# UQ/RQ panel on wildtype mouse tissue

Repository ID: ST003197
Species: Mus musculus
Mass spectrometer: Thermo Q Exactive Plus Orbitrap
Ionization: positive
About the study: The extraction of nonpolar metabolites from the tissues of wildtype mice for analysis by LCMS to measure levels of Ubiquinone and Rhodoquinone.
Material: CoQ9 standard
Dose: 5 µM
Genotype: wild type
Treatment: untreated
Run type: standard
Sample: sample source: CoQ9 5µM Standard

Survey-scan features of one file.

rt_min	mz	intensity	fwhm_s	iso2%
4.47	633.445	1.4e4	5	-
4.47	880.732	1.3e4	4	-
4.47	710.621	1.3e4	4	-
4.48	742.593	2.6e4	15	-
4.48	949.702	2.0e4	7	-
4.48	879.611	1.7e4	3	-
4.48	631.560	1.5e4	9	-
4.48	850.725	1.4e4	5	-
4.49	743.607	2.4e4	6	-
4.49	680.608	2.3e4	14	-
4.49	852.727	1.9e4	4	-
4.49	636.584	1.9e4	10	-
4.49	861.640	1.8e4	6	-
4.50	764.673	2.0e4	6	-
4.50	784.616	1.7e4	4	-
4.50	809.556	1.7e4	4	-
4.50	871.182	1.4e4	2	-
4.50	693.604	1.3e4	7	-
4.50	630.480	1.1e4	4	-
4.51	692.613	2.2e4	7	-
4.51	722.638	1.6e4	3	-
4.51	609.569	1.2e4	9	-
4.51	710.629	1.1e4	6	-
4.52	790.578	2.9e4	4	-
4.52	761.582	2.5e4	24	-
4.52	694.621	2.1e4	6	-
4.52	762.555	2.1e4	3	-
4.52	798.650	1.4e4	5	-
4.52	683.549	1.2e4	8	-
4.53	735.521	2.8e4	3	-
4.53	829.637	2.7e4	4	-
4.53	700.579	2.6e4	2	-
4.53	902.703	2.4e4	4	-
4.53	671.462	2.4e4	4	-
4.53	629.482	2.2e4	5	-
4.53	752.649	2.2e4	15	-
4.53	836.593	2.0e4	8	-
4.53	959.749	1.9e4	4	-
4.53	817.600	1.9e4	7	-
4.53	602.529	1.8e4	12	-
4.53	624.590	1.7e4	13	-
4.53	710.496	1.6e4	8	-
4.53	746.568	1.5e4	11	-
4.53	707.624	1.5e4	2	-
4.53	692.490	1.4e4	6	-
4.53	605.535	1.4e4	4	-
4.53	845.639	1.4e4	3	-
4.53	775.446	1.1e4	6	-
4.54	758.596	3.0e4	18	-
4.54	772.607	3.0e4	13	-
4.54	837.584	2.7e4	7	-
4.54	811.561	2.7e4	4	-
4.54	944.725	2.7e4	22	-
4.54	880.643	2.6e4	4	-
4.54	687.410	2.4e4	16	-
4.54	840.693	2.4e4	9	-
4.54	823.564	2.4e4	7	-
4.54	859.683	2.3e4	9	-
4.54	957.716	2.3e4	25	-
4.54	950.693	2.3e4	9	-
4.54	686.196	2.2e4	4	-
4.54	639.410	2.2e4	18	-
4.54	846.656	2.1e4	3	-
4.54	637.396	2.0e4	27	-
4.54	853.721	2.0e4	9	-
4.54	616.575	2.0e4	8	-
4.54	618.424	1.9e4	10	-
4.54	784.625	1.8e4	7	-
4.54	776.665	1.8e4	5	-
4.54	604.609	1.7e4	29	-
4.54	778.683	1.6e4	6	-
4.54	873.755	1.5e4	6	-
4.54	622.577	1.5e4	8	-
4.54	818.618	1.4e4	4	-
4.54	698.773	1.4e4	22	-
4.54	718.619	1.2e4	2	-
4.55	777.548	1.9e4	6	-
4.55	834.730	1.5e4	4	-
4.55	996.788	1.3e4	5	-
4.55	690.519	1.2e4	6	-
4.56	808.708	2.6e4	3	-
4.56	604.449	2.4e4	5	-
4.56	730.246	2.1e4	2	-
4.56	878.747	1.9e4	11	-
4.56	820.698	1.4e4	4	-
4.56	751.649	1.4e4	10	-
4.56	726.585	1.1e4	9	-
4.57	903.650	2.9e4	2	-
4.57	658.509	2.9e4	9	-
4.57	839.672	2.8e4	5	-
4.57	633.428	2.8e4	3	-
4.57	803.614	2.7e4	13	-
4.57	783.621	2.5e4	16	-
4.57	952.768	2.5e4	4	-
4.57	751.516	2.3e4	7	-
4.57	809.544	2.2e4	6	-
4.57	648.581	2.2e4	7	-
4.57	959.733	2.2e4	4	-
4.57	701.567	2.2e4	7	-
4.57	818.456	2.1e4	3	-
4.57	878.764	1.9e4	7	-
4.57	704.513	1.8e4	9	-
4.57	738.529	1.8e4	4	-
4.57	711.583	1.7e4	4	-
4.57	978.791	1.6e4	5	-
4.57	613.347	1.4e4	4	-
4.57	766.660	1.4e4	5	-
4.57	650.607	1.4e4	7	-
4.57	824.577	1.2e4	5	-
4.57	652.621	1.2e4	8	-
4.57	782.732	1.1e4	5	-
4.58	723.500	2.8e4	18	-
4.58	953.752	2.6e4	4	-
4.58	683.427	2.6e4	13	-
4.58	760.577	2.3e4	6	-
4.58	732.528	2.0e4	5	-
4.58	975.763	1.8e4	6	-
4.58	662.436	1.7e4	4	-
4.58	708.635	1.6e4	11	-
4.58	666.826	1.4e4	23	-
4.59	842.691	2.7e4	10	-
4.59	629.471	2.4e4	7	-
4.59	624.606	2.2e4	7	-
4.59	600.611	2.2e4	28	-
4.59	942.726	2.1e4	5	-
4.59	810.698	1.5e4	4	-
4.59	664.599	1.4e4	7	-
4.59	956.738	1.3e4	6	-
4.59	732.646	1.2e4	6	-
4.59	640.424	1.2e4	7	-
4.60	747.538	2.5e4	6	-
4.60	743.614	2.3e4	3	-
4.60	842.703	2.3e4	10	-
4.60	720.528	2.2e4	6	-
4.60	967.710	2.1e4	7	-
4.60	714.745	1.4e4	20	-
4.60	666.628	1.2e4	6	-
4.60	609.310	1.1e4	3	-
4.60	689.510	1.1e4	5	-
4.61	601.531	3.0e4	4	-
4.61	879.611	2.6e4	6	-
4.61	799.599	2.4e4	9	-
4.61	954.739	2.3e4	3	-
4.61	972.736	1.9e4	28	-
4.61	682.798	1.9e4	16	-
4.61	874.779	1.5e4	3	-
4.61	745.603	1.4e4	4	-
4.61	848.740	1.3e4	4	-
4.61	678.606	1.2e4	4	-
4.62	788.603	3.0e4	8	-
4.62	815.662	2.7e4	9	-
4.62	688.601	2.4e4	4	-
4.62	812.651	2.2e4	4	-
4.62	633.639	2.1e4	38	-
4.62	605.536	2.1e4	5	-
4.62	955.720	1.9e4	7	-
4.62	675.496	1.8e4	6	-
4.62	698.767	1.7e4	7	-
4.62	700.406	1.5e4	9	-
4.62	876.642	1.3e4	4	-
4.63	823.561	2.6e4	4	-
4.63	625.605	1.1e4	6	-
4.64	652.450	2.8e4	2	-
4.64	716.561	2.3e4	6	-
4.64	755.567	2.3e4	5	-
4.64	757.590	2.0e4	4	-
4.64	667.559	1.9e4	4	-
4.64	646.456	1.3e4	6	-
4.64	796.661	1.2e4	4	-
4.65	789.591	2.5e4	4	-
4.65	728.602	2.4e4	10	-
4.65	828.649	2.2e4	4	-
4.65	653.466	1.9e4	6	-
4.67	748.541	2.2e4	9	-
4.67	616.589	1.9e4	5	-
4.67	833.439	1.6e4	11	-
4.67	630.478	1.3e4	6	-
4.68	644.591	2.6e4	4	-
4.69	824.394	1.8e4	5	-
4.70	799.579	3.0e4	13	-
4.70	890.665	2.9e4	7	-
4.70	903.663	2.8e4	4	-
4.70	953.714	2.6e4	5	-
4.70	950.697	2.5e4	8	-
4.70	955.739	2.4e4	8	-
4.70	809.560	2.3e4	4	-
4.70	750.788	1.9e4	9	-
4.71	769.389	3.0e4	4	-
4.71	774.452	3.0e4	8	-
4.71	699.407	2.9e4	13	-
4.71	969.719	2.8e4	7	-
4.71	855.335	2.8e4	4	-
4.71	600.605	2.4e4	4	-
4.71	643.367	2.3e4	17	-
4.71	790.578	2.3e4	9	-
4.72	662.955	2.7e4	5	-
4.72	608.496	2.0e4	3	-
4.72	672.521	2.0e4	6	-
4.72	612.511	1.6e4	9	-
4.73	797.539	2.7e4	12	-
4.73	815.659	2.7e4	9	-
4.73	857.336	2.3e4	4	-
4.73	740.557	2.1e4	6	-
4.74	980.800	2.1e4	4	-
4.75	603.443	1.6e4	15	-
4.76	997.698	2.5e4	4	-
4.76	992.741	2.0e4	2	-
4.76	760.204	1.9e4	2	-
4.76	716.544	1.5e4	2	-
4.76	604.443	1.1e4	7	-
4.77	761.574	2.7e4	6	-
4.77	847.611	2.0e4	3	-
4.77	675.500	1.8e4	3	-
4.77	767.538	1.7e4	4	-
4.77	780.545	1.1e4	5	-
4.78	645.457	2.6e4	12	-
4.78	613.478	2.6e4	2	-
4.78	801.619	2.3e4	7	-
4.78	637.539	2.2e4	4	-
4.78	695.585	1.8e4	4	-
4.78	873.674	1.8e4	3	-
4.79	658.604	2.7e4	4	-
4.79	827.609	2.5e4	7	-
4.79	809.579	2.2e4	6	-
4.79	692.649	2.1e4	11	-
4.79	748.545	2.1e4	28	-
4.79	624.598	1.7e4	12	-
4.80	779.511	1.8e4	4	-
4.80	758.576	1.7e4	6	-
4.80	654.389	1.3e4	4	-
4.80	608.573	1.2e4	7	-
4.81	694.489	2.8e4	4	-
4.81	856.672	2.7e4	12	-
4.81	786.593	2.6e4	18	-
4.81	955.724	2.3e4	4	-
4.81	900.666	2.3e4	7	-
4.81	643.355	2.2e4	12	-
4.81	600.604	1.9e4	2	-
4.81	968.708	1.7e4	4	-
4.81	807.563	1.5e4	5	-
4.81	860.666	1.4e4	3	-
4.81	626.594	1.3e4	6	-
4.81	778.692	1.3e4	5	-
4.81	685.542	1.2e4	8	-
4.81	666.638	1.2e4	10	-
4.82	902.704	2.8e4	9	-
4.82	612.356	1.1e4	10	-
4.83	874.773	1.9e4	5	-
4.83	816.663	1.6e4	8	-
4.83	627.390	1.1e4	8	-
4.84	774.450	2.7e4	3	-
4.84	707.475	2.7e4	13	-
4.84	810.548	2.6e4	11	-
4.84	783.621	2.6e4	4	-
4.84	642.513	2.4e4	73	-
4.84	957.708	2.4e4	9	-
4.84	971.736	2.3e4	6	-
4.84	635.463	2.1e4	4	-
4.84	661.446	2.1e4	8	-
4.84	662.436	2.0e4	9	-
4.84	961.717	1.8e4	4	-
4.84	830.649	1.7e4	7	-
4.84	766.759	1.5e4	14	-
4.84	764.689	1.1e4	6	-
4.85	600.613	2.6e4	6	-
4.85	788.603	2.5e4	9	-
4.85	672.620	2.2e4	4	-
4.85	618.619	1.6e4	14	-
4.85	674.500	1.6e4	10	-
4.85	806.712	1.5e4	8	-
4.85	603.438	1.3e4	5	-
4.85	638.620	1.3e4	7	-
4.85	640.592	1.3e4	5	-
4.85	690.529	1.0e4	5	-
4.86	811.569	2.9e4	14	-
4.86	888.749	2.8e4	14	-
4.86	789.598	2.7e4	9	-
4.86	797.648	2.7e4	10	-
4.86	799.569	2.6e4	6	-
4.86	948.724	2.5e4	11	-
4.86	639.424	2.3e4	5	-
4.86	851.576	2.2e4	9	-
4.86	660.495	2.0e4	17	-
4.86	732.542	1.9e4	6	-
4.86	767.516	1.9e4	6	-
4.86	805.582	1.6e4	6	-
4.86	609.592	1.5e4	19	-
4.86	704.519	1.5e4	69	-
4.86	677.577	1.3e4	2	-
4.86	717.548	1.2e4	8	-
4.87	614.808	2.5e4	39	-
4.87	659.517	2.3e4	28	-
4.87	832.629	1.7e4	7	-
4.87	622.430	1.7e4	81	-
4.87	646.758	1.6e4	18	-
4.87	688.523	1.4e4	2	-
4.87	826.659	1.4e4	7	-
4.88	785.579	2.6e4	11	-
4.88	702.522	2.3e4	26	-
4.88	812.634	2.2e4	11	-
4.88	698.772	2.1e4	20	-
4.88	874.781	2.1e4	20	-
4.88	703.527	1.8e4	13	-
4.88	788.896	1.7e4	12	-
4.88	666.825	1.7e4	35	-
4.88	730.661	1.7e4	3	-
4.88	796.665	1.6e4	7	-
4.88	803.599	1.5e4	7	-
4.88	989.730	1.4e4	6	-
4.88	754.529	1.2e4	4	-
4.88	782.735	1.2e4	12	-
4.88	696.650	1.1e4	6	-
4.88	618.420	1.1e4	6	-
4.89	762.690	1.6e4	6	-
4.89	743.577	1.3e4	7	-
4.89	641.592	1.1e4	7	-
4.90	629.475	2.6e4	12	-
4.90	689.521	1.3e4	7	-
4.91	864.628	1.7e4	4	-
4.92	890.658	2.5e4	10	-
4.92	991.704	2.4e4	7	-
4.92	617.486	2.2e4	6	-
4.92	820.599	1.4e4	9	-
4.92	823.579	1.3e4	4	-
4.92	651.451	1.2e4	12	-
4.92	606.418	1.2e4	6	-
4.92	629.592	1.1e4	4	-
4.93	810.568	2.6e4	22	-
4.93	614.489	2.4e4	7	-
4.93	686.633	2.4e4	4	-
4.93	966.694	2.4e4	3	-
4.93	797.551	2.3e4	5	-
4.93	849.602	1.9e4	4	-
4.93	653.473	1.2e4	17	-
4.94	639.408	2.5e4	10	-
4.94	601.519	2.5e4	7	-
4.94	957.729	2.3e4	15	-
4.94	675.501	2.2e4	10	-
4.94	890.788	1.8e4	14	-
4.94	633.544	1.7e4	3	-
4.94	860.718	1.5e4	6	-
4.94	741.569	1.3e4	6	-
4.94	646.460	1.2e4	8	-
4.95	761.577	2.7e4	14	-
4.95	600.606	2.4e4	11	-
4.95	755.422	1.6e4	6	-
4.95	718.659	1.6e4	6	-
4.95	626.589	1.6e4	14	-
4.95	636.629	1.1e4	4	-
4.96	656.510	1.9e4	30	-
4.97	842.699	2.8e4	23	-
4.97	771.597	2.5e4	5	-
4.97	721.495	2.4e4	26	-
4.97	675.482	2.2e4	9	-
4.97	787.576	2.1e4	9	-
4.97	732.547	2.1e4	10	-
4.97	759.568	2.1e4	17	-
4.97	838.628	2.1e4	4	-
4.97	807.577	2.0e4	14	-
4.97	747.543	2.0e4	6	-
4.97	836.593	1.8e4	4	-
4.97	758.584	1.8e4	12	-
4.97	690.518	1.7e4	8	-
4.97	787.449	1.7e4	6	-
4.97	699.500	1.5e4	17	-
4.97	662.451	1.4e4	9	-
4.97	604.442	1.1e4	12	-
4.97	808.408	1.1e4	14	-
4.98	839.664	3.0e4	20	-
4.98	970.721	2.1e4	16	-
4.98	699.405	2.1e4	7	-
4.98	880.640	2.0e4	6	-
4.98	639.656	1.9e4	6	-
4.98	770.611	1.9e4	5	-
4.98	757.584	1.6e4	13	-
4.98	878.753	1.5e4	10	-
4.98	767.383	1.5e4	2	-
4.98	653.638	1.4e4	10	-
4.99	848.777	1.1e4	28	-
5.00	610.389	3.0e4	3	-
5.00	617.139	2.0e4	5	-
5.00	802.604	1.8e4	6	-
5.00	608.591	1.5e4	8	-
5.00	750.785	1.1e4	9	-
5.01	780.575	2.9e4	8	-
5.01	696.652	1.4e4	49	-
5.01	776.698	1.2e4	4	-
5.01	852.733	1.0e4	5	-
5.02	827.628	2.5e4	5	-
5.02	876.770	2.3e4	6	-
5.02	774.454	1.7e4	6	-
5.02	838.619	1.5e4	7	-
5.03	693.466	2.7e4	49	-
5.03	930.700	2.0e4	6	-
5.03	706.493	1.9e4	8	-
5.03	781.599	1.8e4	6	-
5.03	877.747	1.7e4	2	-
5.03	668.622	1.5e4	42	-
5.04	859.665	1.7e4	10	-
5.04	746.568	1.5e4	7	-
